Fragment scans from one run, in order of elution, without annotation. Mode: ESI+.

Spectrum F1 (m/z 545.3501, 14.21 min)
90.111 [3]
94.857 [3]
98.887 [4]
121.065 [4]
133.086 [10]
145.166 [3]
184.073 [100]
185.077 [36]
186.078 [24]
200.880 [4]
217.262 [4]
291.231 [6]
380.121 [4]
445.213 [7]
496.938 [4]

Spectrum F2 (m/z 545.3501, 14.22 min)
184.036 [41]
185.021 [17]
186.105 [6]
287.312 [4]
361.383 [9]
441.348 [4]
487.365 [13]
501.295 [25]
527.407 [15]
528.354 [82]
529.430 [100]

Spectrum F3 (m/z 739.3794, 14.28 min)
274.215 [42]
365.444 [19]
393.399 [12]
482.427 [13]
545.412 [44]
554.425 [41]
568.318 [14]
598.428 [16]
625.164 [11]
637.131 [24]
641.458 [34]
653.427 [15]
663.335 [17]
678.191 [12]
681.527 [23]
691.443 [12]
694.535 [13]
699.869 [14]
707.362 [18]
708.197 [11]
721.401 [100]
731.050 [13]

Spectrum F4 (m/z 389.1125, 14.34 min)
149.103 [9]
163.083 [6]
167.057 [9]
251.151 [5]
261.252 [5]
271.199 [7]
279.143 [10]
283.724 [4]
288.303 [7]
297.165 [16]
307.202 [7]
326.207 [11]
328.129 [7]
329.252 [13]
331.212 [12]
332.160 [21]
333.104 [100]
344.222 [23]
345.150 [5]
347.263 [5]
371.126 [86]
372.226 [14]

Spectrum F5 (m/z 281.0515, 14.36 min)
97.130 [5]
104.930 [4]
111.112 [3]
123.048 [4]
139.125 [3]
149.042 [6]
165.131 [4]
169.128 [4]
199.147 [3]
207.072 [7]
221.094 [87]
223.096 [4]
239.200 [5]
245.175 [25]
262.268 [6]
263.172 [100]

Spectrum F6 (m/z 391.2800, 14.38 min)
113.063 [40]
148.940 [100]
166.973 [24]
261.035 [24]
279.130 [94]
279.865 [3]
335.144 [6]
373.270 [8]
374.239 [3]

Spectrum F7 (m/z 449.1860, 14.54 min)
146.961 [8]
242.973 [100]
243.722 [4]
313.264 [17]
417.156 [26]

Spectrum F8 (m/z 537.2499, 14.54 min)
149.045 [74]
150.044 [16]
167.056 [15]
184.074 [25]
221.085 [10]
222.084 [7]
223.064 [14]
224.063 [6]
281.052 [63]
282.052 [72]
299.062 [92]
300.063 [100]
327.966 [9]
341.021 [10]
342.019 [10]
344.976 [16]
345.977 [26]
359.032 [7]
360.030 [18]
415.037 [15]
416.038 [63]
504.105 [5]

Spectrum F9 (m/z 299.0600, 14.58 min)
140.895 [50]
163.922 [55]
191.190 [41]
192.972 [48]
238.301 [44]
249.038 [91]
268.263 [100]
276.802 [54]
277.077 [42]
283.049 [86]

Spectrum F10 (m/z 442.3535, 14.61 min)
123.061 [6]
125.097 [6]
137.077 [8]
144.036 [5]
144.970 [30]
151.068 [7]
221.233 [24]
239.163 [62]
242.181 [4]
245.269 [16]
263.274 [18]
270.284 [15]
271.162 [23]
281.153 [5]
283.208 [4]
365.270 [10]
379.249 [20]
383.268 [64]
396.379 [9]
397.331 [100]
424.313 [31]
425.314 [14]

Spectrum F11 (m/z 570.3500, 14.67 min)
104.107 [51]
105.111 [16]
125.000 [3]
184.074 [100]
185.077 [33]
186.078 [19]
509.204 [10]
552.337 [9]
570.346 [10]

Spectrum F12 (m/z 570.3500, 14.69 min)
184.009 [12]
185.008 [5]
186.025 [3]
385.230 [3]
509.220 [12]
552.362 [100]
553.436 [14]

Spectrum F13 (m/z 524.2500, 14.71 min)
163.962 [8]
339.291 [31]
383.379 [5]
401.384 [4]
419.350 [3]
461.336 [3]
463.337 [5]
479.244 [35]
481.245 [100]
482.264 [9]
505.380 [4]
506.348 [56]
507.300 [7]

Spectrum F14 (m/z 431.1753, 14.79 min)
159.068 [4]
209.012 [4]
215.163 [9]
241.137 [9]
243.083 [3]
271.141 [27]
279.058 [12]
311.377 [3]
318.919 [31]
320.886 [30]
335.162 [76]
343.001 [10]
353.157 [6]
375.100 [100]
386.270 [4]
413.168 [9]

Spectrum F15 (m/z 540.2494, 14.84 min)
179.047 [4]
181.026 [7]
195.042 [3]
209.057 [3]
283.109 [6]
313.120 [19]
369.183 [43]
439.128 [62]
495.191 [100]

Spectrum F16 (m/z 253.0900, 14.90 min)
111.130 [5]
121.081 [4]
141.178 [4]
151.175 [3]
157.049 [5]
163.152 [4]
169.114 [5]
193.062 [12]
195.072 [45]
197.150 [17]
211.041 [59]
217.215 [24]
225.217 [8]
235.174 [100]
236.060 [6]

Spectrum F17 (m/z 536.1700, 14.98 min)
147.066 [4]
149.045 [43]
167.056 [10]
184.074 [11]
221.085 [11]
223.064 [10]
239.095 [5]
281.052 [77]
299.062 [100]
326.966 [3]
341.018 [9]
344.977 [13]
359.030 [16]
415.038 [58]
503.107 [10]

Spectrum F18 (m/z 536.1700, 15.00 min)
280.993 [27]
503.104 [40]
518.498 [13]
519.148 [100]

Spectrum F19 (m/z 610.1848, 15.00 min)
104.107 [3]
149.045 [45]
167.055 [9]
184.073 [25]
221.084 [53]
225.043 [6]
239.095 [23]
266.999 [13]
268.979 [5]
281.051 [30]
285.010 [100]
299.062 [41]
326.966 [4]
344.977 [15]
355.070 [78]
400.985 [25]
415.037 [6]
418.995 [12]

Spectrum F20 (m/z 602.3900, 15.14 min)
221.133 [6]
266.953 [5]
314.069 [5]
389.459 [4]
461.434 [4]
463.187 [5]
487.386 [4]
497.153 [11]
499.044 [4]
521.525 [11]
529.160 [6]
532.651 [4]
539.433 [19]
542.491 [11]
543.219 [18]
544.363 [100]
557.423 [8]
567.201 [5]
572.430 [9]
584.304 [51]
585.484 [30]
593.927 [8]

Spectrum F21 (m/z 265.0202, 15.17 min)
95.037 [4]
135.095 [4]
139.125 [4]
149.009 [9]
150.983 [4]
163.147 [4]
177.054 [5]
181.211 [7]
183.175 [4]
187.149 [4]
193.123 [6]
203.033 [3]
203.908 [4]
205.153 [6]
207.126 [15]
221.122 [4]
223.116 [12]
223.793 [5]
229.135 [12]
246.275 [11]
247.142 [100]
247.973 [7]

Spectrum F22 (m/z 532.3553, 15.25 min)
319.110 [6]
375.173 [100]
431.235 [59]
487.298 [17]

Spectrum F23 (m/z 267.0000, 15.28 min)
98.985 [100]
116.968 [42]
123.081 [65]
133.101 [35]
135.116 [43]
164.115 [36]
169.086 [79]
181.941 [36]
249.183 [61]
250.981 [67]
251.987 [52]
265.273 [42]

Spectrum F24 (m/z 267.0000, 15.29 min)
98.952 [5]
109.148 [4]
111.047 [5]
123.082 [8]
147.006 [3]
149.068 [3]
155.027 [13]
168.982 [13]
179.109 [4]
191.048 [6]
193.115 [4]
197.111 [3]
207.134 [12]
209.086 [10]
211.060 [37]
221.141 [10]
222.243 [6]
225.101 [11]
231.145 [15]
249.115 [100]
249.989 [4]

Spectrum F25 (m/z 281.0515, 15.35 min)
104.878 [5]
135.112 [8]
141.082 [6]
153.189 [6]
155.163 [9]
165.146 [5]
179.129 [7]
181.177 [4]
183.139 [4]
186.170 [6]
195.247 [5]
203.085 [5]
207.165 [12]
221.194 [5]
223.162 [14]
225.186 [9]
235.193 [27]
245.162 [36]
253.204 [10]
263.192 [100]
264.212 [18]
265.033 [5]

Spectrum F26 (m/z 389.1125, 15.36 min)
132.158 [11]
149.014 [28]
180.920 [12]
182.164 [14]
195.207 [15]
242.165 [23]
255.284 [19]
268.298 [28]
279.174 [15]
293.294 [14]
297.087 [54]
297.912 [11]
303.276 [22]
317.210 [11]
326.217 [89]
329.155 [24]
333.255 [24]
343.891 [73]
347.136 [12]
370.288 [28]
371.335 [100]
372.337 [18]

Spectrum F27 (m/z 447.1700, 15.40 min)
141.051 [4]
158.969 [4]
176.914 [4]
215.044 [13]
222.993 [8]
241.110 [6]
258.936 [17]
271.153 [20]
279.068 [25]
289.140 [5]
335.104 [100]
391.087 [89]
431.060 [8]
447.167 [66]

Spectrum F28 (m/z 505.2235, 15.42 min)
98.946 [25]
116.100 [22]
116.841 [25]
123.047 [25]
126.149 [29]
289.818 [26]
330.256 [29]
376.176 [51]
400.112 [31]
444.260 [35]
445.267 [100]
505.231 [56]

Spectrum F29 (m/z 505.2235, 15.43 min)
362.304 [5]
363.280 [6]
364.282 [10]
442.319 [5]
445.228 [11]
459.121 [3]
460.307 [3]
486.268 [7]
487.265 [75]
488.278 [100]
489.249 [5]

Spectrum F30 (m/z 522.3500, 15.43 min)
104.107 [54]
105.111 [16]
184.073 [100]
185.077 [38]
186.078 [27]
504.336 [12]
522.346 [43]

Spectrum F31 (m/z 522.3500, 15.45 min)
184.052 [29]
185.034 [11]
186.035 [5]
502.427 [3]
503.367 [62]
504.360 [100]
505.274 [3]

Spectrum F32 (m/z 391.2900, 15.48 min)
149.024 [100]
167.034 [8]
223.052 [24]
259.014 [4]
279.115 [4]
335.045 [11]

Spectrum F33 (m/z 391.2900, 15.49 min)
71.080 [14]
113.048 [33]
148.964 [88]
167.007 [19]
260.315 [4]
261.080 [22]
279.121 [100]
335.033 [17]
373.262 [11]
374.238 [4]

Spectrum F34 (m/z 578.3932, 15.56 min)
123.143 [11]
181.225 [5]
184.033 [6]
437.416 [6]
455.277 [8]
465.255 [8]
493.115 [6]
502.613 [7]
504.428 [8]
515.403 [12]
517.324 [6]
518.362 [11]
519.295 [10]
520.344 [100]
520.970 [7]
533.346 [15]
534.736 [7]
542.328 [12]
546.426 [5]
560.398 [68]
561.415 [23]
569.704 [10]

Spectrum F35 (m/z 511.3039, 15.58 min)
209.124 [4]
268.248 [5]
339.279 [21]
355.408 [8]
365.302 [4]
421.378 [6]
435.374 [14]
437.342 [4]
442.350 [5]
448.286 [15]
451.293 [12]
452.231 [9]
453.334 [18]
455.262 [5]
465.379 [65]
466.419 [100]
467.345 [10]
475.345 [5]
492.746 [11]
493.441 [73]
494.449 [24]
502.908 [9]

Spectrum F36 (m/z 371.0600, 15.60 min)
129.030 [10]
147.042 [10]
194.988 [18]
241.002 [11]
259.184 [36]
268.323 [3]
295.016 [7]
310.928 [6]
325.276 [5]
328.995 [59]
329.889 [4]
353.211 [14]
354.208 [5]
355.070 [100]
355.808 [3]

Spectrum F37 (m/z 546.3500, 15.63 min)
184.083 [6]
361.240 [7]
441.299 [4]
485.196 [48]
486.247 [6]
501.341 [4]
528.295 [56]
529.333 [100]
530.057 [5]
546.343 [3]

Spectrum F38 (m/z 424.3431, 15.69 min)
109.109 [10]
149.190 [13]
189.134 [9]
221.152 [7]
230.249 [29]
239.158 [7]
241.153 [9]
245.181 [46]
255.186 [12]
263.165 [12]
269.239 [17]
281.227 [11]
295.243 [10]
309.254 [9]
360.421 [7]
361.239 [42]
365.251 [37]
366.221 [8]
379.286 [53]
406.282 [60]
407.342 [100]
408.457 [8]

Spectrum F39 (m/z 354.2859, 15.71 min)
102.997 [100]
175.027 [78]
309.252 [7]
336.292 [11]
337.170 [37]

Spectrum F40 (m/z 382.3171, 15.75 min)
103.045 [100]
175.059 [53]
283.207 [3]
284.294 [3]
308.760 [4]
319.028 [3]
322.143 [8]
337.326 [22]
339.125 [6]
347.120 [5]
364.319 [35]
365.326 [15]

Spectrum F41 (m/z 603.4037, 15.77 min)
184.069 [4]
441.283 [3]
499.270 [3]
523.353 [4]
541.323 [7]
545.451 [7]
546.343 [100]
559.313 [4]
569.414 [5]
586.277 [15]
587.447 [41]

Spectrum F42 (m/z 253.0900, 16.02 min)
109.114 [5]
123.148 [5]
137.073 [3]
139.046 [5]
141.075 [3]
153.134 [5]
165.069 [4]
169.007 [10]
175.029 [9]
179.156 [5]
193.081 [10]
194.999 [29]
197.063 [6]
207.114 [13]
210.955 [48]
211.909 [3]
217.231 [13]
235.119 [100]

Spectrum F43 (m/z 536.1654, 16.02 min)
104.107 [4]
147.066 [5]
149.045 [67]
167.056 [13]
184.073 [12]
221.085 [14]
223.064 [8]
225.043 [7]
239.096 [6]
281.052 [74]
299.062 [100]
326.966 [8]
341.019 [9]
344.977 [34]
359.029 [14]
415.037 [17]

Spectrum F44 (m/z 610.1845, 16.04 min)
149.045 [16]
167.056 [4]
184.074 [11]
221.085 [28]
225.044 [3]
239.095 [13]
266.999 [4]
281.052 [15]
285.010 [28]
299.062 [20]
344.976 [4]
355.070 [100]
400.986 [11]
415.037 [9]
418.995 [7]

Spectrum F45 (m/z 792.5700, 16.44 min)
605.578 [12]
606.613 [22]
607.585 [100]
651.610 [4]
774.583 [5]

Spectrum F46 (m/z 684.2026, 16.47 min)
100.113 [8]
149.045 [49]
167.056 [9]
184.074 [10]
207.031 [4]
221.084 [47]
223.066 [5]
225.043 [41]
239.095 [16]
266.998 [5]
281.052 [15]
285.010 [37]
299.062 [19]
324.987 [12]
341.018 [74]
355.070 [28]
359.029 [100]
400.984 [18]
418.992 [7]
425.118 [6]
429.091 [5]
481.173 [4]

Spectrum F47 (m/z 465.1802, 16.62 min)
331.197 [4]
377.171 [3]
387.177 [67]
409.116 [22]
433.161 [100]
447.241 [8]
448.283 [5]

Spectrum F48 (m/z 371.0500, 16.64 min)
128.978 [15]
146.995 [15]
161.063 [4]
194.995 [24]
241.138 [19]
253.043 [4]
259.130 [59]
295.055 [13]
311.155 [9]
313.053 [3]
325.319 [7]
326.276 [8]
328.139 [3]
329.021 [100]
329.961 [5]
353.101 [28]
354.202 [7]
355.090 [36]

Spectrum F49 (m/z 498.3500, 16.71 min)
104.107 [5]
184.074 [100]
185.077 [41]
186.078 [32]
480.336 [5]
498.347 [7]

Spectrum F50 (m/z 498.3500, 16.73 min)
184.000 [73]
185.018 [37]
185.999 [30]
435.319 [5]
443.149 [14]
453.291 [6]
463.254 [3]
478.431 [4]
480.360 [100]
481.293 [6]

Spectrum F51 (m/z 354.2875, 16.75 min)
103.024 [100]
175.050 [69]
267.051 [3]
308.289 [3]
309.317 [6]
336.215 [10]
337.223 [36]

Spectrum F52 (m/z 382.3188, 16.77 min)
103.049 [100]
175.013 [43]
319.393 [3]
322.212 [4]
327.225 [5]
337.246 [19]
338.920 [3]
346.243 [7]
364.323 [26]
365.338 [10]

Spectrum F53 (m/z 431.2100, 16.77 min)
95.026 [15]
98.984 [47]
140.987 [8]
149.037 [2]
161.073 [13]
161.096 [4]
179.084 [1]
208.953 [6]
210.950 [3]
225.044 [42]
225.068 [18]
281.131 [3]
311.295 [3]
337.193 [7]
343.017 [2]
361.027 [4]
431.212 [100]

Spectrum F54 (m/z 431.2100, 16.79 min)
161.047 [6]
208.952 [8]
210.961 [5]
225.034 [68]
225.949 [4]
237.049 [12]
281.208 [7]
311.385 [6]
318.931 [37]
320.923 [100]
322.052 [6]
337.351 [13]
341.094 [5]
342.054 [5]
343.007 [23]
368.340 [7]
375.191 [27]
386.239 [7]
395.293 [4]
413.210 [23]
414.155 [4]
415.126 [5]

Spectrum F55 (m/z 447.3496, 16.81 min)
99.129 [19]
141.047 [87]
149.069 [6]
179.217 [3]
273.137 [3]
289.101 [100]
303.259 [4]
307.218 [43]
335.190 [10]
343.145 [5]
353.286 [25]
384.313 [5]
387.176 [3]
389.238 [7]
391.178 [36]
392.162 [15]
402.273 [9]
411.396 [3]
412.498 [4]
429.338 [24]
430.255 [10]
431.099 [90]

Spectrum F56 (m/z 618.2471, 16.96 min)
305.962 [100]
306.962 [5]
346.061 [5]
549.356 [17]
573.293 [10]
574.496 [3]
600.308 [27]
601.343 [8]

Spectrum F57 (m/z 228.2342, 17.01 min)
89.111 [6]
97.118 [5]
99.005 [5]
111.000 [3]
114.118 [6]
125.025 [3]
130.141 [4]
138.087 [3]
142.076 [4]
158.199 [5]
168.047 [11]
169.038 [14]
170.033 [20]
181.220 [9]
183.220 [4]
184.172 [11]
186.194 [16]
192.192 [35]
196.224 [8]
200.092 [7]
210.094 [100]
211.159 [46]

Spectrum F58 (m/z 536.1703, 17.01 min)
147.066 [4]
149.045 [58]
167.055 [12]
221.084 [12]
223.064 [9]
225.042 [3]
239.095 [6]
281.051 [74]
299.062 [100]
326.966 [5]
341.018 [8]
344.976 [23]
355.070 [3]
359.029 [16]
415.037 [43]

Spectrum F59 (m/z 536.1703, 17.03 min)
280.968 [24]
503.087 [34]
519.079 [100]

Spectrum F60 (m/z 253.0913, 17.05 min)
97.096 [3]
123.111 [6]
137.093 [5]
151.140 [6]
169.073 [5]
177.203 [6]
193.140 [9]
194.969 [49]
197.153 [10]
207.242 [11]
211.000 [64]
217.233 [14]
235.131 [100]
236.169 [4]

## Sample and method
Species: Mus musculus
MS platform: LTQ Orbitrap Velos
Run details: method: lipidomics LC-MS/MS positive mode, LTQ Orbitrap Velos; material: lung; time: 2 days
Title: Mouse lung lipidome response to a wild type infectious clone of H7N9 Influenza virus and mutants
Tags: omics, lipidomics, H7N9
